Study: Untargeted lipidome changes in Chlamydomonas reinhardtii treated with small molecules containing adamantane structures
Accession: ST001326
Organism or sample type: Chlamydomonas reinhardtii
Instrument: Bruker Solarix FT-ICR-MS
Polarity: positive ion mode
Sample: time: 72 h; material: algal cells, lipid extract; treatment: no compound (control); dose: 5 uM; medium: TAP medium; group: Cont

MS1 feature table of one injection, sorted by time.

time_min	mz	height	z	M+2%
26.88	736.671	5.6e6	-	-
26.88	154.416	3.5e6	-	-
26.88	154.425	2.9e6	-	-
26.88	396.340	2.6e6	-	-
26.89	737.427	4.8e6	-	-
26.89	396.314	4.7e6	-	-
26.89	766.436	3.8e6	-	-
26.89	1469.888	3.5e6	-	-
26.89	750.595	2.6e6	-	-
26.89	1468.599	2.1e6	-	-
26.90	735.333	7.0e6	-	-
26.90	794.590	4.8e6	-	-
26.90	735.275	2.2e6	-	-
26.90	822.656	2.2e6	-	-
26.91	819.728	4.0e6	-	-
26.91	183.667	3.2e6	-	-
26.92	1944.710	3.0e6	-	-
26.94	792.672	6.2e6	-	-
26.94	760.646	4.3e6	-	-
26.95	880.674	1.9e6	-	-
26.96	757.543	5.7e6	-	-
26.96	736.633	4.8e6	-	-
26.96	734.243	4.4e6	-	-
26.96	734.203	3.9e6	-	-
26.96	1469.410	3.2e6	-	-
26.96	1585.167	3.0e6	1	80
26.96	736.794	2.6e6	-	-
26.96	734.161	2.4e6	-	-
26.96	736.858	2.1e6	-	-
26.97	894.710	4.7e6	1	-
26.97	434.359	4.0e6	2	-
26.97	777.547	2.5e6	-	-
26.98	868.586	6.7e6	1	-
26.98	734.270	5.0e6	-	-
26.98	894.679	4.7e6	1	-
26.98	929.542	4.6e6	-	-
26.99	367.250	9.3e6	2	-
26.99	868.495	6.6e6	1	-
26.99	367.343	5.0e6	-	-
26.99	1468.403	2.8e6	-	-
26.99	736.237	2.7e6	2	-
26.99	734.885	2.5e6	-	-
26.99	822.629	2.3e6	-	-
27.00	367.726	2.9e6	-	-
27.00	816.645	2.9e6	-	-
27.00	1688.921	2.8e6	1	-
27.00	737.624	2.8e6	-	-
27.00	434.333	2.0e6	-	-
27.01	868.755	5.6e6	1	-
27.01	756.459	2.7e6	-	-
27.02	936.751	4.4e6	1	-
27.02	842.584	3.9e6	-	-
27.02	842.742	3.0e6	-	-
27.02	816.671	2.4e6	1	-
27.02	778.568	1.9e6	-	-
27.04	245.182	1.1e7	-	-
27.04	869.641	7.7e6	-	-
27.04	871.718	3.7e6	-	-
27.04	1469.689	2.8e6	-	-
27.04	1491.067	2.7e6	-	-
27.04	819.772	2.4e6	-	-
27.04	910.738	2.1e6	-	-
27.05	843.680	8.4e6	-	-
27.05	244.852	5.0e6	-	-
27.05	1944.756	2.9e6	-	-
27.05	894.502	2.4e6	-	-
27.06	842.630	7.2e6	1	-
27.06	735.169	2.5e6	-	-
27.06	735.907	2.4e6	-	-
27.06	843.749	1.9e6	-	-
27.07	183.896	8.9e6	-	-
27.07	777.565	5.8e6	-	-
27.07	842.496	3.4e6	1	-
27.07	183.890	2.8e6	-	-
27.08	245.214	1.1e7	-	-
27.08	735.316	7.6e6	-	-
27.08	776.563	7.2e6	-	-
27.08	735.263	5.4e6	-	-
27.08	735.873	2.9e6	-	-
27.09	869.689	1.1e7	-	-
27.09	183.894	6.8e6	-	-
27.09	736.359	5.5e6	-	-
27.09	792.658	4.6e6	1	-
27.09	819.387	3.6e6	1	-
27.09	760.354	3.2e6	1	-
27.09	735.929	2.3e6	-	-
27.09	735.036	2.2e6	-	-
27.10	396.315	4.1e6	-	-
27.10	1494.099	2.5e6	-	-
27.11	183.663	1.1e7	-	-
27.12	245.527	3.2e6	-	-
27.12	894.648	3.1e6	-	-
27.12	819.748	2.6e6	1	-
27.12	1454.622	2.1e6	-	-
27.16	735.331	9.9e6	3	-
27.16	895.651	2.0e6	-	-
27.16	738.542	2.0e6	-	-
27.17	734.321	5.0e6	-	-
27.18	1936.332	5.9e6	-	-
27.18	154.423	2.7e6	-	-
27.18	794.568	2.5e6	-	-
27.18	273.221	2.3e6	3	-
27.19	183.662	9.9e6	-	-
27.19	734.227	3.7e6	-	-
27.20	244.886	1.1e7	-	-
27.20	792.627	7.5e6	-	-
27.20	756.532	6.0e6	-	-
27.20	762.536	5.0e6	1	-
27.20	1640.967	1.9e6	1	-
27.21	793.566	8.6e6	-	-
27.21	756.498	8.1e6	1	14
27.21	820.669	7.9e6	1	-
27.21	928.504	7.3e6	1	19
27.21	737.585	6.8e6	-	-
27.21	776.522	6.7e6	1	17
27.21	380.289	5.6e6	-	-
27.21	183.660	5.5e6	-	-
27.21	1932.147	5.3e6	-	-
27.21	396.289	4.8e6	-	-
27.21	732.508	2.9e6	-	-
27.22	409.821	6.4e6	2	-
27.22	818.677	5.6e6	-	-
27.22	756.555	4.1e6	1	-
27.22	396.305	2.6e6	2	-
27.22	154.427	2.0e6	-	-
27.23	844.518	5.4e6	-	-
27.23	1928.003	4.3e6	-	-
27.23	154.426	2.7e6	-	-
27.23	847.703	2.7e6	-	-
27.25	735.641	8.0e6	-	-
27.25	409.808	7.7e6	2	-
27.25	245.213	2.6e6	-	-
27.25	380.295	2.5e6	-	-
27.26	761.481	5.2e6	-	-
27.26	380.775	3.5e6	2	-
27.26	1454.431	3.5e6	-	-
27.27	422.360	2.6e6	2	-
27.27	422.849	2.5e6	-	-
27.27	756.446	2.1e6	1	-
27.28	871.466	8.2e6	-	-
27.28	818.633	4.8e6	-	-
27.28	792.504	4.8e6	1	-
27.28	929.595	4.1e6	-	-
27.28	435.366	3.6e6	2	-
27.28	886.731	2.6e6	1	-
27.28	850.730	2.3e6	1	-
27.28	368.296	2.1e6	-	-
27.28	735.740	2.0e6	-	-
27.29	760.478	9.7e6	-	-
27.30	896.712	5.5e6	1	-
27.30	913.745	3.9e6	-	-
27.30	793.632	3.6e6	-	-
27.30	928.427	3.1e6	1	-
27.30	1455.435	2.9e6	-	-
27.31	396.791	2.4e6	-	-
27.31	776.467	2.2e6	1	-
27.31	748.463	2.1e6	1	-
27.32	938.752	5.2e6	-	-
27.32	734.668	5.0e6	-	-
27.32	912.686	4.9e6	1	-
27.32	896.658	4.8e6	-	-
27.32	422.347	4.4e6	-	-
27.32	1658.969	2.7e6	-	-
27.33	928.592	7.0e6	-	-
27.33	870.521	7.0e6	-	-
27.33	938.693	4.6e6	1	-
27.33	1649.782	3.1e6	1	83
27.33	748.525	2.3e6	1	-
27.35	783.707	9.3e6	1	-
27.35	422.331	8.1e6	2	-
27.35	938.787	7.3e6	1	-
27.35	912.772	5.9e6	-	-
27.35	776.586	4.3e6	1	-
27.35	845.527	3.5e6	-	-
27.35	938.618	3.1e6	-	-
27.35	912.614	2.9e6	1	-
27.36	435.337	1.2e7	2	-
27.36	435.354	6.0e6	2	-
27.36	1659.974	2.8e6	1	-
27.37	897.660	3.0e6	-	-
27.37	734.358	2.7e6	-	-
27.37	1048.748	2.6e6	1	-
27.37	1049.818	2.1e6	-	-
27.38	1048.863	5.9e6	-	-
27.38	435.370	3.4e6	2	-
27.38	939.621	2.1e6	-	-
27.39	871.543	1.1e7	-	-
27.39	244.860	1.0e7	-	-
27.39	1649.902	6.8e6	1	96
27.39	183.646	6.2e6	-	-
27.39	748.500	3.0e6	-	-
27.39	819.707	2.6e6	-	-
27.40	896.739	4.8e6	1	-
27.40	1023.855	3.8e6	-	-
27.40	913.775	3.6e6	-	-
27.40	939.758	3.4e6	-	-
27.40	734.718	2.9e6	-	-
27.40	1022.740	2.6e6	1	-
27.41	820.644	1.1e7	-	-
27.41	1932.174	5.4e6	-	-
